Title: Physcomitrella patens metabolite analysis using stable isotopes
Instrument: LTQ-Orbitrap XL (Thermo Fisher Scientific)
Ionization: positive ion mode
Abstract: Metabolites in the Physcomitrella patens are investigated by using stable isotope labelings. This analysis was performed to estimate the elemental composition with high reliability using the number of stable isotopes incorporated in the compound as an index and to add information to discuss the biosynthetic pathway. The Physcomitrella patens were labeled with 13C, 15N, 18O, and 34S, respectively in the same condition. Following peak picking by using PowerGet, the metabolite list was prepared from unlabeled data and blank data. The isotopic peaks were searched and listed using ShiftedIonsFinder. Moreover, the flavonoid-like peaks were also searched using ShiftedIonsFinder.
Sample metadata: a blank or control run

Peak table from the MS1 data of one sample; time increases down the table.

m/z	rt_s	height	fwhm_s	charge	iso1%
325.201	2265	5.0e3	129	-	-
761.518	2268	2.4e4	497	-	-
446.311	2268	4.9e3	95	-	-
381.311	2270	1.4e4	11	-	-
293.211	2270	5.7e3	357	-	-
566.193	2270	5.6e3	61	-	-
1376.103	2270	5.4e3	83	-	-
492.281	2270	4.8e3	540	-	-
371.291	2273	6.7e3	119	-	-
940.861	2273	5.7e3	159	-	-
1019.855	2273	4.7e3	16	-	-
854.207	2273	4.7e3	90	-	-
332.280	2276	5.4e3	516	-	-
257.193	2276	5.1e3	118	-	-
279.232	2281	7.2e3	861	-	-
620.364	2281	5.0e3	19	-	-
681.574	2281	5.0e3	55	-	-
480.157	2281	4.8e3	80	-	-
690.060	2284	2.3e4	61	-	-
226.657	2284	1.2e4	61	-	-
270.316	2284	1.0e4	13	-	-
758.533	2284	5.3e3	207	-	-
444.300	2289	5.6e3	656	-	-
902.469	2289	5.0e3	96	-	-
286.310	2291	3.6e4	11	-	-
390.303	2291	2.3e4	507	1	22
337.219	2291	5.4e3	332	-	-
434.275	2294	8.0e3	541	-	-
463.171	2294	7.7e3	540	-	-
578.716	2297	4.7e3	21	-	-
404.319	2307	1.8e4	541	-	-
488.301	2310	8.7e3	503	-	-
265.104	2310	7.5e3	13	-	-
264.217	2316	1.8e4	16	-	-
247.190	2316	1.4e4	19	-	-
660.395	2316	4.7e3	120	-	-
676.418	2318	6.6e3	85	-	-
515.424	2321	1.8e4	64	-	-
271.151	2321	1.0e4	96	-	-
507.435	2321	9.5e3	82	-	-
197.666	2321	5.8e3	64	-	-
566.192	2321	4.9e3	16	-	-
578.747	2321	4.6e3	43	-	-
659.392	2324	1.2e4	101	-	-
835.533	2324	1.2e4	349	-	-
205.642	2324	1.1e4	77	-	-
901.466	2324	7.2e3	124	-	-
846.221	2324	5.3e3	93	-	-
234.141	2324	5.2e3	141	-	-
385.274	2324	4.8e3	64	-	-
223.096	2326	2.0e4	13	-	-
345.227	2326	1.2e4	16	-	-
367.209	2326	6.6e3	11	-	-
327.217	2326	5.5e3	132	-	-
358.331	2329	1.1e4	13	-	-
177.055	2329	1.1e4	16	-	-
344.316	2332	3.9e4	13	1	22
254.655	2334	4.9e3	24	-	-
327.008	2337	2.2e4	16	-	-
329.005	2337	1.8e4	19	-	-
681.073	2337	1.2e4	77	-	-
507.937	2337	6.9e3	127	-	-
331.002	2337	6.6e3	13	-	-
681.575	2337	5.0e3	182	-	-
226.155	2339	4.5e4	288	-	-
673.585	2342	7.3e3	37	2	46
754.544	2342	4.9e3	67	-	-
217.957	2345	1.0e4	235	-	-
477.187	2345	6.2e3	332	-	-
391.273	2345	6.1e3	53	-	-
471.258	2345	6.1e3	96	-	-
253.180	2345	5.0e3	147	-	-
271.209	2345	4.9e3	230	-	-
471.233	2345	4.7e3	21	-	-
757.544	2348	1.7e4	532	-	-
796.563	2348	1.2e4	53	1	43
829.555	2348	6.4e3	24	-	-
1376.105	2348	5.8e3	32	-	-
762.522	2348	5.1e3	114	-	-
689.059	2350	5.8e4	135	2	63
760.515	2350	5.0e4	507	-	-
783.531	2350	3.5e4	468	1	49
1044.805	2350	2.7e4	61	1	69
515.925	2350	9.5e3	64	-	-
524.911	2350	9.0e3	56	-	-
303.884	2350	8.2e3	21	-	-
494.812	2350	7.4e3	24	-	-
973.883	2350	7.1e3	72	1	71
566.193	2350	7.0e3	16	-	-
171.138	2350	5.3e3	66	-	-
149.956	2350	4.8e3	19	-	-
1067.821	2353	7.1e3	93	-	-
691.057	2353	5.9e3	133	-	-
673.084	2355	1.1e4	77	-	-
110.522	2355	7.0e3	35	-	-
362.801	2355	5.9e3	19	-	-
522.327	2355	5.9e3	709	-	-
844.467	2355	5.5e3	267	1	55
402.358	2358	1.7e4	11	-	-
392.319	2358	8.2e3	352	-	-
418.280	2358	6.5e3	74	-	-
174.953	2358	5.4e3	194	-	-
506.332	2358	5.3e3	493	-	-
370.789	2363	1.6e4	96	-	-
524.412	2363	1.4e4	109	-	-
690.559	2363	8.7e3	64	-	-
1068.824	2363	6.4e3	90	-	-
246.668	2366	1.3e4	191	-	-
255.195	2366	8.1e3	27	-	-
391.299	2366	5.6e3	19	-	-
449.349	2366	5.1e3	29	-	-
393.287	2369	4.3e4	16	1	13
357.246	2369	4.3e4	40	-	-
421.317	2369	2.7e4	16	-	-
376.260	2369	2.3e4	24	1	19
397.238	2369	2.1e4	34	-	-
407.302	2369	1.4e4	21	-	-
360.265	2369	6.2e3	326	-	-
477.344	2369	6.0e3	13	-	-
397.217	2369	5.8e3	69	-	-
384.262	2371	5.8e3	193	-	-
388.269	2371	5.5e3	74	-	-
391.305	2377	5.4e3	98	-	-
209.190	2379	1.3e4	24	-	-
191.179	2379	9.4e3	21	-	-
153.127	2379	6.2e3	24	-	-
299.258	2379	6.2e3	514	-	-
382.247	2382	5.4e3	106	-	-
436.291	2385	7.0e3	177	-	-
505.327	2387	1.1e4	560	-	-
250.217	2387	6.8e3	21	-	-
358.295	2387	6.0e3	179	-	-
432.296	2387	5.7e3	273	-	-
314.269	2387	4.6e3	37	-	-
172.956	2390	1.4e4	316	-	-
269.211	2390	6.6e3	159	-	-
359.261	2395	3.0e4	555	-	-
297.242	2395	1.7e4	904	-	-
688.060	2395	9.0e3	48	-	-
139.988	2395	6.4e3	234	-	-
349.333	2395	4.8e3	298	-	-
708.468	2403	1.0e4	129	-	-
453.298	2403	6.1e3	132	-	-
435.287	2406	1.3e4	132	-	-
391.297	2408	5.7e3	127	-	-
310.235	2414	7.3e3	11	-	-
707.465	2419	2.3e4	139	-	-
703.433	2419	6.8e3	79	1	43
836.537	2419	5.2e3	280	-	-
391.267	2422	5.7e3	85	-	-
197.672	2422	5.0e3	42	-	-
507.936	2422	4.7e3	144	-	-
399.394	2424	6.5e3	13	-	-
284.331	2427	4.7e4	13	1	18
487.297	2427	2.9e4	659	-	-
388.314	2427	5.3e3	42	-	-
383.259	2430	3.2e4	204	-	-
672.583	2430	1.0e4	29	-	-
325.256	2430	9.1e3	100	-	-
332.331	2432	2.8e4	11	1	25
680.571	2432	1.2e4	48	-	-
371.291	2432	6.9e3	24	-	-
846.221	2435	5.5e3	34	-	-
422.348	2435	5.3e3	309	-	-
438.349	2437	6.8e3	264	-	-
635.392	2437	5.6e3	152	1	61
197.670	2440	5.3e3	77	-	-
256.227	2443	7.3e3	18	-	-
391.300	2445	6.4e3	47	-	-
129.127	2451	6.5e4	16	-	-
199.169	2451	3.9e4	16	-	-
111.117	2451	2.3e4	13	-	-
391.274	2453	1.3e4	45	-	-
264.132	2456	1.3e4	288	-	-
381.243	2458	2.9e4	355	-	-
110.008	2458	5.3e3	31	-	-
345.282	2461	2.4e4	453	-	-
376.288	2469	2.5e4	447	-	-
144.982	2469	4.7e3	135	-	-
314.342	2471	3.0e4	13	-	-
391.264	2474	8.2e3	23	-	-
197.672	2474	5.0e3	88	-	-
374.363	2477	1.7e4	13	-	-
437.374	2477	1.1e4	18	1	38
465.377	2477	9.0e3	248	-	-
369.384	2482	1.8e4	18	-	-
409.342	2482	9.9e3	13	-	-
846.221	2482	4.6e3	34	-	-
394.298	2484	1.1e4	381	-	-
492.368	2487	7.7e3	233	-	-
453.369	2492	1.8e4	13	-	-
352.321	2492	6.2e3	50	-	-
759.481	2492	5.4e3	159	1	53
348.329	2495	2.2e4	402	-	-
391.269	2495	1.3e4	29	1	22
391.302	2495	1.0e4	18	-	-
761.497	2495	5.5e3	133	-	-
681.575	2495	4.7e3	65	-	-
391.314	2500	5.3e3	37	-	-
362.309	2500	4.6e3	397	-	-
372.347	2505	1.4e4	29	1	18
111.117	2508	3.0e4	16	-	-
227.200	2511	1.1e4	18	-	-
391.252	2511	5.9e3	83	-	-
426.430	2516	5.6e3	10	-	-
346.285	2521	6.8e3	196	-	-
526.431	2524	4.8e3	149	-	-
329.287	2529	1.7e4	480	-	-
391.269	2529	1.6e4	47	-	-
391.304	2529	6.8e3	54	-	-
298.082	2531	3.8e4	18	-	-
281.051	2531	1.1e4	13	-	-
430.389	2531	7.3e3	15	-	-
391.308	2531	6.8e3	49	-	-
224.063	2534	3.0e4	15	-	-
299.079	2534	2.4e4	13	-	-
285.224	2534	5.0e3	201	-	-
392.299	2534	4.7e3	47	-	-
391.260	2536	6.7e3	60	-	-
391.342	2536	4.6e3	18	-	-
641.381	2539	9.8e3	130	1	48
708.444	2539	7.4e3	91	-	-
391.309	2539	6.9e3	41	-	-
382.247	2539	6.5e3	23	-	-
391.253	2539	5.2e3	112	-	-
250.180	2542	6.4e3	10	-	-
377.291	2542	6.3e3	321	-	-
341.251	2544	6.0e4	523	1	20
437.346	2544	5.1e4	341	-	-
605.142	2547	4.0e4	13	1	16
464.374	2547	2.5e4	293	-	-
281.081	2547	8.0e3	16	-	-
372.319	2547	5.5e3	413	-	-
408.368	2547	5.1e3	238	-	-
399.358	2549	1.1e4	16	-	-
670.547	2562	9.1e3	65	-	-
158.154	2565	1.7e4	41	-	-
373.258	2565	1.1e4	13	-	-
395.240	2565	5.9e3	10	-	-
227.200	2565	4.8e3	18	-	-
264.634	2568	4.8e3	42	-	-
281.248	2570	1.7e4	744	1	24
226.657	2573	6.6e3	78	-	-
638.270	2575	1.0e4	151	-	-
400.379	2578	4.9e4	13	1	24
488.326	2581	5.4e3	96	-	-
554.176	2583	2.7e4	91	-	-
390.284	2594	2.2e4	167	-	-
653.536	2594	8.2e3	339	1	37
691.059	2594	5.9e3	235	-	-
197.670	2594	5.5e3	70	-	-
391.296	2596	1.5e4	31	-	-
350.305	2596	7.0e3	16	-	-
312.363	2599	4.2e4	16	1	20
671.049	2599	7.4e3	218	-	-
391.272	2602	1.7e4	39	-	-
625.254	2602	6.2e3	149	-	-
488.326	2602	6.1e3	84	-	-
428.169	2602	5.3e3	166	-	-
197.670	2602	4.9e3	42	-	-
507.435	2602	4.7e3	73	-	-
810.667	2604	8.0e3	97	-	-
643.604	2609	1.2e4	13	-	-
392.276	2609	7.0e3	87	-	-
388.315	2609	6.6e3	146	-	-
429.373	2612	4.8e3	95	-	-
256.146	2612	4.6e3	280	-	-
423.358	2617	1.3e4	24	1	29
624.254	2620	1.6e4	209	-	-
391.266	2620	1.2e4	89	-	-
391.248	2620	5.7e3	60	-	-
793.640	2622	5.0e3	76	-	-
594.212	2625	1.2e4	140	-	-
662.561	2625	9.8e3	84	2	65
741.471	2625	8.0e3	97	1	54
391.251	2625	7.1e3	50	-	-
643.567	2625	6.6e3	39	-	-
940.873	2625	5.3e3	24	-	-
983.852	2625	5.3e3	121	-	-
520.436	2625	5.1e3	164	-	-
144.982	2625	4.8e3	39	-	-
575.202	2628	1.6e4	155	-	-
425.374	2628	1.1e4	10	-	-
992.340	2628	7.0e3	190	-	-
112.087	2628	6.0e3	190	-	-
579.366	2628	5.7e3	207	-	-
844.640	2628	4.9e3	87	-	-
592.541	2630	1.9e4	309	1	44
197.672	2630	5.9e3	45	-	-
391.272	2633	2.5e4	97	-	-
428.163	2633	1.3e4	126	-	-
391.276	2636	4.4e4	29	-	-
390.786	2636	9.0e3	63	-	-
392.297	2636	7.5e3	68	-	-
770.578	2636	5.2e3	129	-	-
595.209	2638	8.3e3	153	-	-
280.264	2638	5.8e3	24	-	-
593.212	2641	3.3e4	174	-	-
991.839	2641	5.6e3	203	-	-
255.232	2641	5.4e3	79	-	-
356.326	2641	5.4e3	189	-	-
884.594	2643	8.4e3	11	-	-
984.854	2643	4.9e3	145	-	-
391.297	2646	2.4e4	16	-	-
429.161	2646	8.0e3	158	-	-
200.201	2646	5.9e3	11	-	-
515.424	2646	4.6e3	16	-	-
391.258	2649	1.1e4	58	-	-
368.316	2649	6.7e3	24	-	-
643.614	2649	6.5e3	19	-	-
391.260	2651	1.4e4	53	-	-
388.314	2651	9.1e3	74	-	-
646.599	2651	8.6e3	53	-	-
671.547	2651	5.5e3	76	-	-
840.569	2654	1.4e4	13	-	-
984.354	2657	6.8e3	85	-	-
262.152	2657	5.6e3	302	-	-
521.351	2657	4.9e3	378	-	-
427.164	2659	5.3e4	174	-	-
454.462	2659	7.6e3	13	-	-
430.317	2659	4.7e3	61	-	-
1122.646	2662	1.1e4	26	-	-
382.298	2662	6.0e3	98	-	-
577.199	2662	5.1e3	50	-	-
391.340	2662	5.0e3	34	-	-
578.712	2662	4.8e3	40	-	-
796.543	2665	1.4e4	13	1	59
267.269	2665	1.1e4	401	-	-
643.569	2665	9.7e3	53	-	-
576.201	2670	5.8e3	116	-	-
327.272	2672	6.5e4	660	-	-
739.455	2672	9.7e3	111	-	-
578.637	2672	5.2e3	45	-	-
643.619	2675	6.0e3	61	-	-
752.516	2678	2.2e4	11	1	34
660.615	2678	1.3e4	232	-	-
391.232	2678	5.2e3	98	-	-
391.331	2678	5.1e3	32	-	-
578.769	2678	4.9e3	18	-	-
657.567	2680	6.7e3	137	1	47
692.563	2680	6.6e3	188	-	-
391.318	2680	6.1e3	159	-	-
368.316	2680	6.1e3	11	-	-
392.301	2680	5.7e3	26	-	-
994.340	2686	5.1e3	148	-	-
708.490	2688	2.1e4	13	1	44
395.364	2688	6.9e3	16	-	-
327.078	2694	1.5e4	13	-	-
993.341	2694	9.3e3	35	-	-
692.062	2694	8.9e3	103	-	-
459.333	2694	6.0e3	169	-	-
1287.223	2696	5.1e3	32	-	-
646.588	2699	2.3e4	156	-	-
328.275	2699	1.6e4	486	-	-
940.862	2699	1.3e4	172	-	-
391.304	2699	1.3e4	61	-	-
1303.197	2699	1.0e4	140	1	88
388.315	2699	8.5e3	37	-	-
372.330	2699	6.3e3	208	-	-
197.677	2699	6.1e3	19	-	-
973.885	2699	5.9e3	88	-	-
664.464	2702	2.1e4	13	-	-
394.299	2702	7.4e3	64	-	-
431.244	2702	5.8e3	16	-	-
740.458	2702	5.1e3	98	-	-
267.172	2704	2.4e4	13	-	-
316.249	2704	8.2e3	13	-	-
368.425	2704	5.5e3	151	-	-
457.353	2704	5.0e3	287	-	-
643.560	2707	7.7e3	114	1	54
197.679	2707	5.7e3	21	-	-
666.627	2707	4.9e3	48	-	-
666.573	2707	4.8e3	21	-	-
392.276	2707	4.7e3	45	-	-
620.438	2712	2.6e4	13	1	26
279.126	2712	2.0e4	275	-	-
1271.164	2712	6.4e3	188	-	-
386.400	2712	4.9e3	21	-	-
464.130	2712	4.6e3	154	-	-
670.599	2715	2.2e4	153	-	-
646.599	2715	9.3e3	95	-	-
993.841	2715	7.6e3	193	-	-
661.618	2715	4.9e3	161	-	-
204.139	2718	1.2e4	16	-	-
391.253	2718	6.8e3	21	-	-
261.149	2720	3.5e4	417	-	-
358.981	2720	1.5e4	21	-	-
403.306	2720	6.4e3	276	-	-
360.979	2720	6.1e3	24	-	-
271.227	2720	5.7e3	24	-	-
391.310	2723	7.5e3	43	-	-
996.754	2723	5.9e3	135	-	-
941.868	2723	5.0e3	32	-	-
1286.221	2723	4.9e3	82	-	-
578.713	2723	4.7e3	24	-	-
394.292	2723	4.7e3	67	-	-
576.411	2726	2.3e4	11	-	-
992.840	2726	8.9e3	161	-	-
596.581	2726	7.8e3	119	-	-
188.625	2726	6.0e3	302	-	-
